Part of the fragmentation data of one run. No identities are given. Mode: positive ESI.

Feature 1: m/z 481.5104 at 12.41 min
strong (above 50% of base peak): 441.295
medium (15-50%): 95.086; 158.966; 226.959; 278.076; 303.116; 393.219; 433.332; 442.293; 479.541

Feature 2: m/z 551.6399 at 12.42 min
strong (above 50% of base peak): 158.968; 231.100; 242.928; 254.280; 481.256; 503.233
medium (15-50%): 130.164; 310.311; 322.316; 548.470

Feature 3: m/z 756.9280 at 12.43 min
strong (above 50% of base peak): 712.386
medium (15-50%): 256.135; 302.139; 320.154; 472.273; 585.395; 644.412; 696.517; 711.383; 713.390

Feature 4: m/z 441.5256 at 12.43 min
strong (above 50% of base peak): 107.965; 226.950; 235.061; 275.108; 371.165; 395.380; 435.240; 439.241
medium (15-50%): 383.161; 439.326

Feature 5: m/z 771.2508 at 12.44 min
strong (above 50% of base peak): 226.951
medium (15-50%): 108.078; 158.963; 362.930; 430.910; 498.900; 566.886; 634.870
weak (below 15%): 177.110; 769.503

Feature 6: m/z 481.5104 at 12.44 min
strong (above 50% of base peak): 441.297
medium (15-50%): 158.964; 185.159; 226.954; 230.248; 442.294
weak (below 15%): 130.158; 379.156; 465.233; 479.235

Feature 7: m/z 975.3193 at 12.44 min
strong (above 50% of base peak): 226.953; 973.697
medium (15-50%): 158.959; 287.087; 351.108; 362.925; 430.911; 702.856; 838.820; 971.696

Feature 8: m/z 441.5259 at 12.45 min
strong (above 50% of base peak): 109.103; 129.986; 223.099; 253.070; 288.320; 353.234; 372.189; 401.274; 438.231; 439.079

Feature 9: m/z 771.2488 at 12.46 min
strong (above 50% of base peak): 226.952
medium (15-50%): 158.966; 362.929; 430.915; 498.902; 634.878
weak (below 15%): 294.940; 635.889; 702.869; 769.673

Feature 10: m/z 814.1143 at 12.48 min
strong (above 50% of base peak): 158.962; 212.068; 226.950; 811.685; 812.599
medium (15-50%): 121.988; 181.120; 810.661; 811.538; 811.755

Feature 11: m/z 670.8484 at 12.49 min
strong (above 50% of base peak): 158.964; 226.953; 265.959; 558.374; 667.403
medium (15-50%): 362.926; 401.942; 446.246; 447.272; 559.381

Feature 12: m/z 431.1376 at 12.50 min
strong (above 50% of base peak): 226.953
weak (below 15%): 125.128; 158.963; 177.047; 227.957; 362.694; 362.924; 429.183; 429.233; 429.321

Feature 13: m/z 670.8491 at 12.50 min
strong (above 50% of base peak): 401.933; 446.254; 558.372; 559.382
medium (15-50%): 158.963; 224.102; 311.294; 362.930; 409.300; 566.891

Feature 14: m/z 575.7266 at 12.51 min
strong (above 50% of base peak): 158.966; 463.298; 464.309; 573.453
medium (15-50%): 226.947; 287.143; 354.908; 439.810; 533.376; 573.304

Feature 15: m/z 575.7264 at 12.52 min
strong (above 50% of base peak): 575.726
weak (below 15%): 159.042; 301.140; 349.373; 351.363; 461.105; 463.540; 464.547; 573.739; 573.820

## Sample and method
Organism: Cyanobacteria
Instrument: maXis
Study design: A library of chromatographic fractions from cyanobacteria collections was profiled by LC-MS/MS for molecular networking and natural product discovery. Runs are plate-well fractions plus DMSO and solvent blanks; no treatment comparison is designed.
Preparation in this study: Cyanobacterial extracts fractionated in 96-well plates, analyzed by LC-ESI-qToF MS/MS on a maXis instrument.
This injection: method: LC-ESI-qToF MS/MS, maXis
Data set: Cyanobacteria
